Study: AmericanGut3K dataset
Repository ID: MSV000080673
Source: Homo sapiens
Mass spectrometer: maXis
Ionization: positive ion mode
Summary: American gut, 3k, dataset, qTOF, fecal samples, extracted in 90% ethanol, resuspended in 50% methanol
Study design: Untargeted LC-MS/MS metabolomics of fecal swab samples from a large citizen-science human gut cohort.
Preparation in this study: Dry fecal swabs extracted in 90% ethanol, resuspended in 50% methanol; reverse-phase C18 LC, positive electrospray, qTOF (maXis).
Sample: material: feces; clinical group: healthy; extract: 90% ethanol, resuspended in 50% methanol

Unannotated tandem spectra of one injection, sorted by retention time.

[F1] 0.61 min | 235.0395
225.064 / 100%
189.047 / 84%
207.058 / 67%
145.018 / 25%
119.001 / 22%
126.958 / 20%
146.025 / 20%
196.923 / 20%
155.981 / 20%
181.039 / 19%

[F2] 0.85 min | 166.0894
120.081 / 100%
84.960 / 25%
125.988 / 11%
143.998 / 8%
84.084 / 7%
121.085 / 6%
116.967 / 5%
151.054 / 5%
103.050 / 5%
125.070 / 4%

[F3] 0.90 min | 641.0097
641.007 / 100%
602.019 / 52%
341.245 / 44%
351.962 / 39%
501.914 / 39%
604.026 / 39%
225.961 / 32%
315.878 / 32%
477.997 / 31%
339.983 / 30%

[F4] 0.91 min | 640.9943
602.018 / 100%
599.956 / 40%
601.929 / 39%
516.824 / 38%
550.923 / 38%
185.950 / 36%
544.762 / 32%
376.967 / 30%
424.821 / 30%
270.882 / 27%

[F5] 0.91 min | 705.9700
644.014 / 100%
645.013 / 20%
603.019 / 20%
542.009 / 16%
602.026 / 13%
643.953 / 12%
559.877 / 11%
704.268 / 9%
306.853 / 9%
663.343 / 9%

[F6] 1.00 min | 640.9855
602.430 / 100%
602.028 / 93%
359.029 / 52%
333.983 / 47%
537.986 / 41%
477.978 / 40%
201.123 / 36%
332.224 / 36%
604.937 / 34%
348.957 / 33%

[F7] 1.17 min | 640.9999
641.003 / 100%
602.024 / 74%
597.609 / 40%
229.918 / 34%
558.659 / 30%
550.735 / 22%
417.031 / 21%
583.017 / 21%
271.953 / 20%
287.942 / 20%

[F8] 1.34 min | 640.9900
602.018 / 100%
358.844 / 58%
601.943 / 50%
554.675 / 48%
183.957 / 42%
496.802 / 35%
229.924 / 33%

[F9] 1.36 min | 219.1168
217.105 / 100%
188.970 / 37%
217.215 / 26%
159.009 / 13%

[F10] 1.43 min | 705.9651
644.013 / 100%
537.995 / 15%
574.312 / 13%
534.081 / 12%
644.984 / 11%
632.943 / 11%
228.906 / 10%
661.046 / 10%
229.923 / 10%
268.922 / 10%

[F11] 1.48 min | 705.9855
644.007 / 100%
86.101 / 14%
622.032 / 13%
705.991 / 12%
569.330 / 11%
602.007 / 11%
582.024 / 10%
474.002 / 10%
645.003 / 10%
686.119 / 9%

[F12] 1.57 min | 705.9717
644.013 / 100%
602.024 / 41%
645.006 / 40%
645.980 / 11%
351.995 / 11%
469.169 / 10%
432.868 / 9%
608.760 / 8%
685.963 / 7%
432.934 / 7%

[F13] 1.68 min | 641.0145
641.007 / 100%
602.023 / 64%
620.122 / 33%
208.967 / 29%
638.696 / 29%
269.940 / 27%
561.994 / 27%
347.826 / 24%
621.002 / 24%
503.009 / 21%

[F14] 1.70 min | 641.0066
602.035 / 100%
300.841 / 92%
582.024 / 86%
528.827 / 70%
629.294 / 70%
233.088 / 60%
391.100 / 60%
147.189 / 50%
210.903 / 44%
601.886 / 44%

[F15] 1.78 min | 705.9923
644.009 / 100%
332.946 / 13%
576.868 / 12%
84.081 / 11%
629.002 / 11%
685.988 / 10%
425.271 / 9%
666.983 / 9%
602.036 / 8%
525.079 / 7%

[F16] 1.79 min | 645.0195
645.010 / 100%
340.221 / 20%
373.967 / 19%
316.970 / 17%
409.866 / 16%
246.106 / 15%
602.684 / 15%
567.765 / 13%
481.723 / 11%
420.872 / 11%

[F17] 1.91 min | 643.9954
641.000 / 100%
642.023 / 55%
602.024 / 52%
641.512 / 48%
339.185 / 24%
628.239 / 24%
520.999 / 23%
572.778 / 23%
479.783 / 22%
562.341 / 22%

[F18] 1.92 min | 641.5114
602.026 / 100%
518.011 / 64%
524.226 / 54%
200.110 / 45%
202.959 / 39%
391.983 / 39%
398.904 / 38%
539.429 / 38%
547.180 / 38%
266.975 / 35%

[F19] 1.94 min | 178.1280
119.048 / 100%
136.931 / 53%
142.967 / 33%
122.021 / 29%

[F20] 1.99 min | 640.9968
641.002 / 100%
582.036 / 95%
508.924 / 87%
516.851 / 87%
463.155 / 72%
602.005 / 72%
269.820 / 64%
353.983 / 64%
602.045 / 64%
152.068 / 56%

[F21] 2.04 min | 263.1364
261.132 / 100%
263.138 / 32%
238.879 / 3%
213.071 / 3%
204.999 / 3%

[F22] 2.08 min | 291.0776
289.090 / 100%
202.987 / 13%
225.071 / 10%
177.046 / 8%
182.085 / 7%
269.053 / 7%
243.014 / 7%
267.029 / 7%
226.964 / 7%
84.047 / 6%

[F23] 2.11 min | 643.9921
641.004 / 100%
525.912 / 33%
538.202 / 26%
406.909 / 24%
565.132 / 24%
628.140 / 24%
581.052 / 21%
571.963 / 20%
90.978 / 19%
457.959 / 19%

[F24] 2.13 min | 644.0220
602.028 / 100%
641.004 / 83%
309.956 / 77%
574.026 / 69%
450.287 / 67%
528.076 / 67%
253.015 / 65%
477.981 / 63%
542.926 / 62%
634.710 / 56%

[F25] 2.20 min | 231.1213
231.120 / 100%
126.014 / 10%
212.036 / 9%
226.966 / 9%
212.100 / 7%

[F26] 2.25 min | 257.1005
257.099 / 100%
140.069 / 17%
189.021 / 11%
134.091 / 10%
165.127 / 10%
173.120 / 10%
89.061 / 8%
158.931 / 7%
212.236 / 7%
211.985 / 6%

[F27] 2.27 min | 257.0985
257.100 / 100%
240.156 / 12%
117.071 / 7%
173.971 / 7%
211.865 / 5%
234.945 / 4%

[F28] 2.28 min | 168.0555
168.056 / 100%
84.959 / 26%
148.054 / 15%
144.962 / 15%
144.985 / 13%
166.003 / 12%
88.991 / 11%
102.968 / 10%
132.965 / 10%
161.003 / 10%

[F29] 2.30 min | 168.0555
168.054 / 100%
148.061 / 19%
84.959 / 13%
139.051 / 7%
126.045 / 7%
149.980 / 6%
125.063 / 5%
145.021 / 5%
149.969 / 5%
114.968 / 5%

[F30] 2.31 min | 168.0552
168.055 / 100%
163.030 / 12%
139.052 / 12%
146.044 / 10%
155.045 / 9%
89.060 / 6%
144.959 / 6%
148.060 / 5%
113.036 / 4%
124.048 / 4%
